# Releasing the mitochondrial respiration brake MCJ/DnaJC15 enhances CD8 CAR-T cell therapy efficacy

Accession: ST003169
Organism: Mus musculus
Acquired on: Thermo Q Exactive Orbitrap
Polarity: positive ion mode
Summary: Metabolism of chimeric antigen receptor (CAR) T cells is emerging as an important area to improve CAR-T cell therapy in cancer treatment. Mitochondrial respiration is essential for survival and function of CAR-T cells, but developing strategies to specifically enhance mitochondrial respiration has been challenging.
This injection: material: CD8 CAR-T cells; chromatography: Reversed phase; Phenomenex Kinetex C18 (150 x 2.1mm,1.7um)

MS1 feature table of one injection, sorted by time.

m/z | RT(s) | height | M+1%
229.104 | 109 | 1.1e5 | -
187.096 | 109 | 1.1e5 | -
740.759 | 109 | 9.8e4 | -
119.528 | 109 | 9.8e4 | -
791.074 | 109 | 9.2e4 | -
372.223 | 109 | 7.3e4 | -
218.139 | 109 | 5.3e4 | -
167.070 | 109 | 4.1e4 | -
188.128 | 109 | 9.5e5 | 12
911.471 | 109 | 2.6e5 | 32
911.393 | 109 | 2.6e5 | -
183.102 | 109 | 2.5e5 | -
223.094 | 109 | 1.4e5 | -
911.779 | 109 | 1.4e5 | -
912.701 | 109 | 1.4e5 | 40
171.138 | 109 | 1.3e5 | -
117.091 | 109 | 1.1e5 | -
789.743 | 109 | 1.0e5 | 168
191.128 | 109 | 1.0e5 | -
912.854 | 109 | 9.8e4 | -
848.723 | 109 | 9.4e4 | -
847.794 | 109 | 9.2e4 | -
227.089 | 109 | 9.2e4 | -
549.184 | 109 | 8.5e4 | -
526.242 | 109 | 7.6e4 | -
416.249 | 109 | 7.3e4 | -
189.149 | 109 | 6.9e4 | -
911.856 | 109 | 6.8e4 | -
277.096 | 109 | 5.5e4 | -
199.097 | 109 | 5.1e4 | -
362.254 | 109 | 3.8e4 | -
100.510 | 109 | 9.4e5 | -
213.110 | 109 | 4.5e5 | -
180.065 | 109 | 2.2e5 | -
149.023 | 109 | 1.7e5 | -
153.091 | 109 | 1.5e5 | -
616.273 | 109 | 1.4e5 | -
515.170 | 109 | 1.4e5 | -
911.086 | 109 | 1.1e5 | -
126.972 | 109 | 1.0e5 | -
211.169 | 109 | 8.5e4 | -
167.999 | 109 | 8.3e4 | -
846.866 | 109 | 7.2e4 | -
290.142 | 109 | 6.3e4 | -
125.060 | 109 | 5.5e4 | -
460.275 | 109 | 4.7e4 | -
174.953 | 109 | 4.2e4 | -
181.086 | 109 | 4.0e4 | -
259.152 | 110 | 9.8e5 | 9
237.170 | 110 | 8.1e5 | 10
846.653 | 110 | 2.1e5 | -
528.294 | 110 | 1.6e5 | -
99.014 | 110 | 1.5e5 | -
269.172 | 110 | 1.5e5 | -
258.131 | 110 | 1.4e5 | -
239.125 | 110 | 1.1e5 | -
140.068 | 110 | 7.2e4 | -
91.006 | 110 | 7.2e4 | -
337.126 | 110 | 6.5e4 | -
273.131 | 110 | 6.4e4 | -
282.227 | 110 | 5.9e4 | -
622.263 | 110 | 5.6e4 | -
127.075 | 110 | 5.1e4 | -
185.081 | 110 | 4.8e4 | -
504.201 | 110 | 4.5e4 | -
504.302 | 110 | 4.2e4 | -
182.190 | 110 | 1.9e5 | -
218.211 | 110 | 1.2e5 | -
101.509 | 110 | 1.1e5 | -
143.959 | 110 | 9.8e4 | -
95.044 | 110 | 8.0e4 | -
309.131 | 110 | 8.0e4 | -
581.255 | 110 | 5.8e4 | -
632.268 | 110 | 5.5e4 | -
133.975 | 110 | 5.3e4 | -
630.253 | 110 | 5.2e4 | -
612.242 | 110 | 5.2e4 | -
178.086 | 110 | 5.2e4 | -
94.547 | 110 | 4.6e4 | -
329.243 | 110 | 4.1e4 | -
213.142 | 110 | 3.2e5 | -
100.014 | 110 | 1.3e5 | -
614.258 | 110 | 1.2e5 | -
351.225 | 110 | 7.4e4 | -
570.340 | 110 | 7.1e4 | -
606.268 | 110 | 5.9e4 | -
346.259 | 110 | 5.6e4 | -
510.246 | 110 | 5.3e4 | -
518.217 | 110 | 4.4e4 | -
257.136 | 110 | 4.3e4 | -
327.217 | 110 | 4.1e4 | -
438.225 | 110 | 3.9e4 | -
194.081 | 110 | 8.8e5 | 11
94.045 | 110 | 7.1e5 | -
425.215 | 110 | 5.9e5 | -
584.284 | 110 | 3.8e5 | 26
385.220 | 110 | 3.6e5 | 26
363.238 | 110 | 3.2e5 | 24
544.289 | 110 | 1.8e5 | -
345.227 | 110 | 1.4e5 | -
482.142 | 110 | 1.3e5 | -
600.279 | 110 | 1.1e5 | -
171.099 | 110 | 9.1e4 | -
295.115 | 110 | 8.1e4 | -
596.247 | 110 | 7.8e4 | -
599.266 | 110 | 7.6e4 | -
381.236 | 110 | 7.6e4 | -
512.262 | 110 | 6.4e4 | -
139.018 | 110 | 6.3e4 | -
184.485 | 110 | 4.8e4 | -
291.195 | 110 | 4.8e4 | -
624.315 | 110 | 4.7e4 | -
542.237 | 110 | 4.2e4 | -
227.128 | 111 | 2.4e5 | -
89.008 | 111 | 1.4e5 | -
98.014 | 111 | 1.3e5 | -
341.243 | 111 | 9.1e4 | -
83.536 | 111 | 6.4e4 | -
255.121 | 111 | 6.1e4 | -
624.279 | 111 | 5.5e4 | -
319.115 | 111 | 4.5e4 | -
264.121 | 111 | 4.5e4 | -
145.954 | 111 | 4.4e4 | -
524.226 | 111 | 3.7e4 | -
245.136 | 111 | 8.1e5 | 7
223.154 | 111 | 5.7e5 | 9
268.212 | 111 | 3.0e5 | -
582.268 | 111 | 1.9e5 | 34
580.252 | 111 | 1.8e5 | -
249.110 | 111 | 1.3e5 | -
99.014 | 111 | 1.2e5 | -
92.504 | 111 | 1.0e5 | -
586.335 | 111 | 9.2e4 | -
94.546 | 111 | 7.7e4 | -
103.076 | 111 | 7.6e4 | -
341.157 | 111 | 6.8e4 | -
224.126 | 111 | 6.6e4 | -
281.175 | 111 | 5.3e4 | -
305.136 | 111 | 4.9e4 | -
101.012 | 111 | 4.6e4 | -
281.136 | 111 | 4.5e4 | -
588.257 | 111 | 3.8e4 | -
300.278 | 111 | 4.3e5 | 38
200.521 | 111 | 4.0e5 | 34
169.086 | 111 | 3.5e5 | -
598.263 | 111 | 2.6e5 | -
564.257 | 111 | 1.5e5 | -
257.168 | 111 | 1.4e5 | -
568.289 | 111 | 1.3e5 | 38
331.205 | 111 | 1.2e5 | -
626.330 | 111 | 8.2e4 | -
247.154 | 111 | 7.6e4 | -
184.133 | 111 | 7.5e4 | -
209.117 | 111 | 7.0e4 | -
626.295 | 111 | 6.5e4 | -
214.196 | 111 | 6.2e4 | -
327.142 | 111 | 4.3e4 | -
612.278 | 111 | 4.1e4 | -
224.988 | 111 | 4.0e4 | -
284.207 | 111 | 5.8e5 | 13
289.162 | 111 | 1.2e5 | -
174.957 | 111 | 1.2e5 | -
283.115 | 111 | 9.4e4 | -
267.180 | 111 | 8.0e4 | -
640.310 | 111 | 7.6e4 | -
293.084 | 111 | 5.7e4 | -
113.519 | 111 | 5.6e4 | -
259.118 | 111 | 5.3e4 | -
263.089 | 111 | 3.9e4 | -
628.346 | 111 | 3.9e4 | -
172.133 | 112 | 9.3e5 | 8
194.115 | 112 | 7.4e5 | 9
117.960 | 112 | 2.7e5 | -
155.107 | 112 | 1.6e5 | -
287.146 | 112 | 1.5e5 | -
119.014 | 112 | 1.3e5 | -
116.524 | 112 | 1.0e5 | -
171.034 | 112 | 4.8e4 | -
207.101 | 112 | 4.3e4 | -
119.957 | 112 | 4.2e4 | -
115.964 | 112 | 6.5e5 | -
375.098 | 112 | 9.8e4 | -
225.535 | 112 | 9.4e4 | -
312.238 | 112 | 9.3e4 | -
169.134 | 112 | 9.0e4 | -
131.974 | 112 | 8.8e4 | -
256.170 | 112 | 7.8e4 | -
173.117 | 112 | 7.1e4 | -
191.115 | 112 | 6.9e4 | -
307.100 | 112 | 6.6e4 | -
610.299 | 112 | 6.6e4 | -
295.152 | 112 | 5.8e4 | -
149.988 | 112 | 5.5e4 | -
552.257 | 112 | 4.8e4 | -
566.273 | 112 | 3.0e5 | -
102.536 | 112 | 1.8e5 | -
295.212 | 112 | 1.8e5 | -
296.243 | 112 | 1.7e5 | -
317.193 | 112 | 1.2e5 | -
271.115 | 112 | 1.1e5 | -
244.215 | 112 | 1.1e5 | -
446.268 | 112 | 8.3e4 | -
214.123 | 112 | 7.9e4 | -
438.758 | 112 | 7.8e4 | -
608.284 | 112 | 6.7e4 | -
307.152 | 112 | 6.6e4 | -
265.105 | 112 | 6.6e4 | -
612.315 | 112 | 6.4e4 | -
302.145 | 112 | 4.1e4 | -
113.964 | 113 | 9.0e5 | -
111.522 | 113 | 8.9e5 | -
381.112 | 113 | 5.5e5 | 19
158.986 | 113 | 3.2e5 | -
111.519 | 113 | 3.2e5 | -
141.983 | 113 | 1.9e5 | -
99.014 | 113 | 1.4e5 | -
213.146 | 113 | 1.3e5 | -
235.094 | 113 | 1.0e5 | -
178.991 | 113 | 8.5e4 | -
323.095 | 113 | 8.0e4 | -
120.026 | 113 | 7.8e4 | -
339.141 | 113 | 7.0e4 | -
403.093 | 113 | 6.8e4 | -
318.140 | 113 | 5.6e4 | -
142.991 | 113 | 5.0e4 | -
260.149 | 113 | 5.0e4 | -
185.989 | 113 | 4.8e4 | -
223.180 | 113 | 4.3e4 | -
565.261 | 113 | 4.2e4 | -
355.064 | 113 | 8.9e5 | 21
139.988 | 113 | 4.7e5 | -
271.151 | 113 | 3.7e5 | 12
160.043 | 113 | 2.7e5 | -
137.133 | 113 | 1.9e5 | -
140.996 | 113 | 1.1e5 | -
209.013 | 113 | 9.6e4 | -
231.159 | 113 | 9.6e4 | -
90.007 | 113 | 8.4e4 | -
242.100 | 113 | 7.8e4 | -
592.289 | 113 | 7.2e4 | -
226.012 | 113 | 5.4e4 | -
128.904 | 113 | 4.7e4 | -
158.096 | 113 | 4.5e4 | -
294.228 | 113 | 4.2e4 | -
199.096 | 113 | 3.9e4 | -
596.320 | 113 | 3.7e4 | -
156.991 | 113 | 7.6e5 | -
241.105 | 113 | 6.9e5 | -
441.246 | 113 | 2.5e5 | 24
122.547 | 113 | 2.3e5 | -
113.060 | 113 | 2.3e5 | -
219.123 | 113 | 2.2e5 | -
90.008 | 113 | 1.9e5 | -
249.170 | 113 | 1.4e5 | -
236.149 | 113 | 1.4e5 | -
264.181 | 113 | 1.1e5 | -
176.071 | 113 | 9.9e4 | -
165.991 | 113 | 9.5e4 | -
230.139 | 113 | 9.0e4 | -
76.039 | 113 | 7.8e4 | -
104.030 | 113 | 5.1e4 | -
335.147 | 113 | 5.0e4 | -
401.253 | 113 | 5.0e4 | -
313.162 | 113 | 5.0e4 | -
160.984 | 113 | 4.9e4 | -
97.065 | 113 | 4.9e4 | -
260.952 | 113 | 4.2e4 | -
439.260 | 113 | 4.1e4 | -
130.522 | 113 | 1.7e5 | -
114.017 | 113 | 1.4e5 | -
448.291 | 113 | 1.4e5 | -
198.149 | 113 | 1.1e5 | -
216.159 | 113 | 1.0e5 | -
332.155 | 113 | 8.1e4 | -
508.231 | 113 | 7.3e4 | -
238.141 | 113 | 7.2e4 | -
308.207 | 113 | 6.4e4 | -
237.109 | 113 | 5.7e4 | -
128.071 | 113 | 4.8e4 | -
95.086 | 113 | 4.4e4 | -
473.797 | 113 | 4.2e4 | -
188.128 | 113 | 3.9e4 | -
246.243 | 114 | 9.7e5 | 15
184.986 | 114 | 8.8e5 | -
113.017 | 114 | 5.8e5 | -
285.131 | 114 | 2.8e5 | -
248.165 | 114 | 2.4e5 | -
263.149 | 114 | 2.0e5 | -
280.175 | 114 | 1.8e5 | -
269.136 | 114 | 1.1e5 | -
229.144 | 114 | 7.4e4 | -
188.979 | 114 | 6.8e4 | -
344.215 | 114 | 5.2e4 | -
596.356 | 114 | 4.2e4 | -
154.990 | 114 | 1.0e6 | 5
91.505 | 114 | 5.5e5 | -
445.766 | 114 | 1.8e5 | -
552.294 | 114 | 1.7e5 | -
594.304 | 114 | 8.0e4 | -
184.002 | 114 | 5.8e4 | -
383.204 | 114 | 5.6e4 | -
453.764 | 114 | 5.4e4 | -
337.162 | 114 | 5.0e4 | -
343.173 | 114 | 5.0e4 | -
215.128 | 114 | 4.6e4 | -
112.520 | 114 | 3.9e5 | -
243.120 | 114 | 3.6e5 | -
227.164 | 114 | 9.9e4 | -
567.276 | 114 | 8.5e4 | -
453.276 | 114 | 8.3e4 | -
303.058 | 114 | 7.9e4 | -
305.136 | 114 | 6.9e4 | -
266.196 | 114 | 6.5e4 | -
267.157 | 114 | 6.3e4 | -
321.131 | 114 | 6.1e4 | -
115.076 | 114 | 4.4e5 | -
467.779 | 114 | 1.8e5 | 59
221.138 | 114 | 1.5e5 | -
330.264 | 114 | 1.5e5 | -
494.252 | 114 | 1.4e5 | 28
458.774 | 114 | 1.1e5 | 51
360.113 | 114 | 8.7e4 | -
265.165 | 114 | 8.3e4 | -
594.341 | 114 | 8.1e4 | -
199.169 | 114 | 8.1e4 | -
445.278 | 114 | 7.8e4 | -
225.112 | 114 | 7.7e4 | -
311.146 | 114 | 6.9e4 | -
238.165 | 114 | 5.8e4 | -
606.304 | 114 | 4.9e4 | -
175.090 | 114 | 4.4e4 | -
316.175 | 114 | 4.2e4 | -
369.225 | 114 | 4.0e4 | -
186.981 | 115 | 3.6e5 | -
526.293 | 115 | 1.7e5 | -
323.146 | 115 | 7.3e4 | -
274.165 | 115 | 6.2e4 | -
345.188 | 115 | 6.1e4 | -
186.149 | 115 | 5.7e4 | -
125.096 | 115 | 5.2e4 | -
279.120 | 115 | 4.6e4 | -
167.070 | 115 | 4.2e4 | -
459.782 | 115 | 6.0e5 | 48
207.018 | 115 | 2.4e5 | -
548.262 | 115 | 2.3e5 | 30
90.008 | 115 | 1.5e5 | -
171.102 | 115 | 1.1e5 | -
128.107 | 115 | 6.9e4 | -
293.136 | 115 | 6.6e4 | -
302.196 | 115 | 5.0e4 | -
228.159 | 115 | 3.8e4 | -
331.209 | 115 | 7.8e5 | 16
114.074 | 115 | 3.8e5 | -
270.170 | 115 | 2.4e5 | -
291.195 | 115 | 1.0e5 | -
354.285 | 115 | 7.6e4 | -
273.097 | 115 | 6.2e4 | -
183.988 | 115 | 4.3e4 | -
262.165 | 115 | 4.1e4 | -
325.249 | 116 | 7.8e5 | 37
347.231 | 116 | 6.4e5 | 18
452.774 | 116 | 1.6e5 | -
239.089 | 116 | 1.4e5 | -
318.264 | 116 | 8.3e4 | -
358.295 | 116 | 7.4e4 | -
288.181 | 116 | 6.8e4 | -
487.795 | 116 | 6.4e4 | -
251.125 | 116 | 6.0e4 | -
527.296 | 116 | 5.9e4 | -
246.170 | 116 | 4.6e4 | -
622.372 | 116 | 4.5e4 | -
580.325 | 116 | 4.5e4 | -
566.309 | 116 | 4.2e4 | -
116.071 | 116 | 4.1e4 | -
185.115 | 116 | 8.9e5 | 9
163.133 | 116 | 7.9e5 | 10
109.101 | 116 | 7.5e5 | 9
127.112 | 116 | 3.5e5 | -
345.227 | 116 | 3.3e5 | 18
177.127 | 116 | 2.5e5 | -
212.165 | 116 | 2.3e5 | -
211.133 | 116 | 2.2e5 | -
550.278 | 116 | 1.9e5 | -
230.175 | 116 | 1.8e5 | -
510.283 | 116 | 1.5e5 | -
157.122 | 116 | 1.4e5 | -
145.122 | 116 | 1.3e5 | -
107.071 | 116 | 1.3e5 | -
139.112 | 116 | 1.1e5 | -
165.091 | 116 | 8.0e4 | -
252.157 | 116 | 7.9e4 | -
89.060 | 116 | 5.9e4 | -
159.117 | 116 | 5.4e4 | -
174.149 | 116 | 5.4e4 | -
131.534 | 116 | 1.1e6 | -
207.159 | 116 | 6.3e5 | -
367.209 | 116 | 5.4e5 | 23
257.136 | 116 | 4.4e5 | 16
229.141 | 116 | 3.7e5 | -
235.154 | 116 | 2.6e5 | -
